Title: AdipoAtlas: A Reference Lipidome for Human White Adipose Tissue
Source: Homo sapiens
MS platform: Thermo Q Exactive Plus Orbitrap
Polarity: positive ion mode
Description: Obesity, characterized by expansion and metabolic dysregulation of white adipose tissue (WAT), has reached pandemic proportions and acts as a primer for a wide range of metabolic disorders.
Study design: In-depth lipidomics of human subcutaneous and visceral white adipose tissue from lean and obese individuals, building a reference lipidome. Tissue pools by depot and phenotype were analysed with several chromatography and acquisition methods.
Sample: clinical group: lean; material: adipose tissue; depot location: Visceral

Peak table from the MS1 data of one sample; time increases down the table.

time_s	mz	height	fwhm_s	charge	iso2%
840	149.023	1.8e6	17	-	-
840	158.964	7.4e5	115	-	-
842	214.085	1.5e6	15	-	-
842	236.071	6.4e5	51	-	-
843	607.406	3.1e6	10	1	8
843	611.439	2.3e6	10	1	-
843	633.421	7.1e5	10	1	-
843	587.431	1.1e6	10	1	-
844	102.092	2.6e6	4	-	-
844	114.092	1.3e6	17	-	-
844	199.189	1.8e6	17	-	-
844	395.331	1.7e6	11	-	-
844	505.386	6.7e5	10	1	-
845	220.935	1.1e6	30	-	-
845	159.030	9.1e5	10	-	-
846	118.065	2.2e6	16	-	-
846	214.085	1.1e6	3	-	-
847	419.352	4.5e6	11	-	-
847	159.011	1.4e6	7	-	-
847	214.084	1.3e6	11	-	-
848	488.379	2.5e6	11	1	-
848	149.023	1.8e6	5	-	-
848	503.350	1.7e6	12	-	-
849	141.000	4.4e6	8	-	-
849	102.092	3.1e6	6	-	-
849	401.341	2.4e6	10	1	5
849	388.355	1.4e6	11	-	-
849	103.956	1.4e6	17	-	-
849	420.355	1.3e6	11	-	-
849	436.378	7.8e5	10	-	-
849	160.023	6.3e5	50	-	-
851	504.353	6.1e5	11	1	-
853	102.092	2.9e6	4	-	-
853	214.095	1.3e6	14	1	-
853	214.085	1.3e6	5	-	-
853	159.030	8.5e5	3	1	-
854	164.013	9.1e5	23	-	-
854	226.951	2.9e6	25	-	-
854	516.426	6.6e5	11	1	-
856	102.092	3.2e6	4	-	-
856	114.092	1.3e6	15	-	-
856	118.065	2.2e6	7	-	-
856	214.085	1.2e6	5	-	-
857	159.011	1.6e6	10	-	-
858	101.080	6.2e5	50	-	-
859	102.092	3.1e6	3	-	-
859	149.023	1.8e6	12	-	-
859	125.986	1.0e6	86	-	-
860	141.000	4.1e6	3	-	-
861	214.095	1.2e6	7	-	-
862	447.383	3.7e6	12	1	6
862	114.092	1.3e6	4	-	-
862	521.416	1.1e6	13	-	-
863	214.084	1.1e6	7	-	-
864	985.888	3.7e6	8	1	21
864	141.000	4.5e6	2	-	-
865	102.092	2.7e6	5	-	-
865	159.011	1.6e6	6	-	-
866	149.023	1.9e6	2	-	-
866	103.956	1.4e6	122	-	-
866	159.030	9.5e5	7	1	-
866	105.954	7.1e5	68	-	-
866	121.966	6.6e5	13	-	-
867	520.413	3.5e6	13	-	-
867	102.092	2.9e6	8	-	-
867	226.951	2.4e6	3	-	-
867	804.553	1.0e6	16	-	-
868	149.023	1.7e6	12	-	-
868	114.092	1.3e6	2	-	-
869	214.085	1.3e6	10	-	-
869	118.065	2.1e6	3	-	-
870	226.951	2.4e6	3	-	-
870	114.092	1.3e6	7	-	-
870	220.935	9.4e5	3	-	-
872	428.365	2.4e6	15	-	-
872	462.361	9.4e5	10	1	-
873	118.065	2.1e6	5	-	-
874	165.091	1.2e6	12	1	-
874	427.357	6.7e5	17	-	-
875	102.092	2.8e6	5	-	-
875	450.347	8.3e5	13	-	-
876	118.065	2.1e6	5	-	-
876	114.092	1.3e6	3	-	-
876	383.331	2.7e6	12	-	-
877	214.095	1.3e6	19	-	-
877	184.073	7.3e5	8	-	-
878	676.547	4.8e6	15	1	-
878	765.512	7.5e5	16	1	13
880	697.525	2.8e6	15	1	11
880	220.935	8.8e5	44	-	-
880	384.334	8.2e5	12	-	-
880	214.085	1.2e6	9	-	-
881	184.073	6.9e5	4	-	-
882	199.189	1.6e6	11	-	-
883	118.065	2.0e6	4	-	-
884	102.092	3.7e6	9	-	-
884	114.092	1.3e6	8	-	-
885	141.000	4.0e6	7	-	-
887	214.084	1.3e6	8	-	-
887	219.174	7.2e5	6	1	-
